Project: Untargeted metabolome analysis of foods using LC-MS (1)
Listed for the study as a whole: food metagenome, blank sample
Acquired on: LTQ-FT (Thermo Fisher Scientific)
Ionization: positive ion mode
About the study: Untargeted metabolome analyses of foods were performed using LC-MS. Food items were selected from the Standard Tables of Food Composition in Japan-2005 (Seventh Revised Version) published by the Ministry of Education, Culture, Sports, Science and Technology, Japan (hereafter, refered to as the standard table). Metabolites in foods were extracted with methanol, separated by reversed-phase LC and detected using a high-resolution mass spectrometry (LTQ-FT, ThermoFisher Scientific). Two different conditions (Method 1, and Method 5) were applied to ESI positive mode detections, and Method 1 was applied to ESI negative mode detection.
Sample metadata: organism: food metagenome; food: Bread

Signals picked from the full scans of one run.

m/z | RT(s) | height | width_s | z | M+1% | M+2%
327.252 | 310 | 9.8e3 | 123 | - | - | -
242.034 | 312 | 8.6e3 | 27 | - | - | -
516.425 | 314 | 7.9e3 | 175 | - | - | -
172.169 | 316 | 1.2e4 | 65 | - | - | -
703.572 | 316 | 1.1e4 | 44 | 1 | 39 | -
436.341 | 343 | 1.0e4 | 214 | - | - | -
249.206 | 394 | 1.2e4 | 239 | - | - | -
392.287 | 431 | 8.1e3 | 244 | - | - | -
324.206 | 471 | 2.8e4 | 260 | - | - | -
391.283 | 482 | 2.9e4 | 248 | - | - | -
199.987 | 515 | 9.5e3 | 244 | - | - | -
227.982 | 515 | 8.8e3 | 14 | - | - | -
316.665 | 518 | 1.3e4 | 27 | 2 | 26 | -
470.269 | 521 | 1.3e4 | 27 | 1 | 21 | -
235.639 | 521 | 1.3e4 | 33 | 2 | 20 | -
308.217 | 524 | 1.7e4 | 48 | 1 | 12 | -
562.949 | 571 | 9.2e4 | 38 | - | - | -
309.974 | 571 | 6.2e4 | 35 | - | - | -
351.001 | 571 | 6.0e4 | 43 | - | - | -
631.432 | 571 | 5.4e4 | 27 | 2 | 116 | -
445.967 | 571 | 4.0e4 | 20 | - | - | -
380.992 | 571 | 3.9e4 | 34 | - | - | -
573.444 | 571 | 3.7e4 | 24 | - | - | -
843.095 | 575 | 8.8e4 | 21 | - | - | -
630.437 | 575 | 6.2e4 | 31 | - | - | -
625.920 | 575 | 6.0e4 | 27 | - | - | -
194.059 | 575 | 5.8e4 | 49 | - | - | -
682.909 | 575 | 5.0e4 | 27 | - | - | -
511.942 | 575 | 4.8e4 | 24 | - | - | -
311.970 | 575 | 3.2e4 | 27 | - | - | -
710.902 | 578 | 1.0e5 | 31 | - | - | -
709.905 | 578 | 9.1e4 | 31 | - | - | -
541.932 | 578 | 6.7e4 | 38 | - | - | -
967.415 | 578 | 6.2e4 | 42 | - | - | -
583.887 | 578 | 6.1e4 | 20 | - | - | -
681.912 | 578 | 5.5e4 | 35 | - | - | -
624.921 | 578 | 5.4e4 | 24 | - | - | -
638.923 | 578 | 5.3e4 | 27 | - | - | -
552.931 | 578 | 5.1e4 | 17 | 2 | 106 | -
668.916 | 578 | 5.0e4 | 20 | - | - | -
582.893 | 578 | 3.8e4 | 38 | - | - | -
595.925 | 578 | 3.7e4 | 17 | - | - | -
426.953 | 581 | 8.2e4 | 31 | 1 | 37 | -
561.194 | 581 | 7.5e4 | 38 | - | - | -
1120.615 | 581 | 7.2e4 | 27 | - | - | -
584.892 | 581 | 6.7e4 | 35 | 1 | 57 | -
251.159 | 581 | 6.1e4 | 27 | - | - | -
413.212 | 581 | 5.9e4 | 35 | - | - | -
675.746 | 581 | 5.4e4 | 27 | - | - | -
445.467 | 581 | 4.9e4 | 31 | - | - | -
783.884 | 581 | 4.8e4 | 17 | - | - | -
193.061 | 581 | 4.1e4 | 38 | - | - | -
715.895 | 581 | 4.1e4 | 38 | - | - | -
738.905 | 581 | 3.6e4 | 23 | - | - | -
316.036 | 581 | 3.1e4 | 34 | - | - | -
453.948 | 581 | 2.6e4 | 27 | - | - | -
750.198 | 584 | 9.5e4 | 27 | - | - | -
517.715 | 584 | 8.9e4 | 42 | - | - | -
378.996 | 584 | 7.3e4 | 38 | - | - | -
560.320 | 584 | 7.3e4 | 17 | - | - | -
213.018 | 584 | 7.0e4 | 31 | - | - | -
563.829 | 584 | 6.4e4 | 35 | - | - | -
677.016 | 584 | 6.0e4 | 30 | - | - | -
583.899 | 584 | 5.8e4 | 30 | - | - | -
630.938 | 584 | 5.6e4 | 38 | - | - | -
596.926 | 584 | 5.5e4 | 23 | - | - | -
653.915 | 584 | 5.4e4 | 20 | - | - | -
327.984 | 584 | 5.1e4 | 38 | - | - | -
615.787 | 584 | 4.8e4 | 34 | - | - | -
714.897 | 584 | 4.7e4 | 31 | - | - | -
719.898 | 584 | 4.3e4 | 24 | - | - | -
379.995 | 584 | 4.1e4 | 17 | - | - | -
451.950 | 584 | 4.0e4 | 14 | - | - | -
1127.635 | 588 | 6.7e4 | 43 | - | - | -
612.645 | 588 | 6.6e4 | 24 | - | - | -
394.606 | 588 | 6.6e4 | 17 | - | - | -
169.046 | 588 | 6.3e4 | 46 | - | - | -
283.026 | 588 | 4.8e4 | 46 | - | - | -
257.977 | 588 | 4.3e4 | 17 | - | - | -
845.056 | 588 | 2.6e4 | 30 | - | - | -
208.039 | 591 | 5.5e4 | 31 | - | - | -
827.007 | 608 | 3.7e4 | 16 | 2 | 73 | -
948.274 | 608 | 2.6e4 | 20 | - | - | -
746.233 | 612 | 9.4e4 | 19 | 2 | 51 | -
705.469 | 612 | 9.4e4 | 19 | - | - | -
705.219 | 612 | 7.3e4 | 19 | 2 | 134 | -
939.957 | 612 | 6.1e4 | 19 | 3 | 127 | -
666.245 | 612 | 5.7e4 | 22 | - | - | -
786.493 | 612 | 5.4e4 | 16 | 2 | 108 | -
786.746 | 612 | 5.4e4 | 16 | - | - | -
745.730 | 612 | 5.0e4 | 26 | - | - | -
827.264 | 612 | 3.1e4 | 16 | - | - | -
669.202 | 612 | 1.8e4 | 16 | - | - | -
941.622 | 612 | 1.7e4 | 22 | - | - | -
1318.426 | 618 | 1.1e5 | 22 | - | - | -
664.956 | 618 | 1.1e5 | 19 | - | - | -
665.206 | 618 | 8.9e4 | 19 | - | - | -
886.270 | 618 | 7.9e4 | 19 | 3 | 123 | -
324.207 | 618 | 2.3e4 | 44 | - | - | -
391.284 | 618 | 1.8e4 | 33 | - | - | -
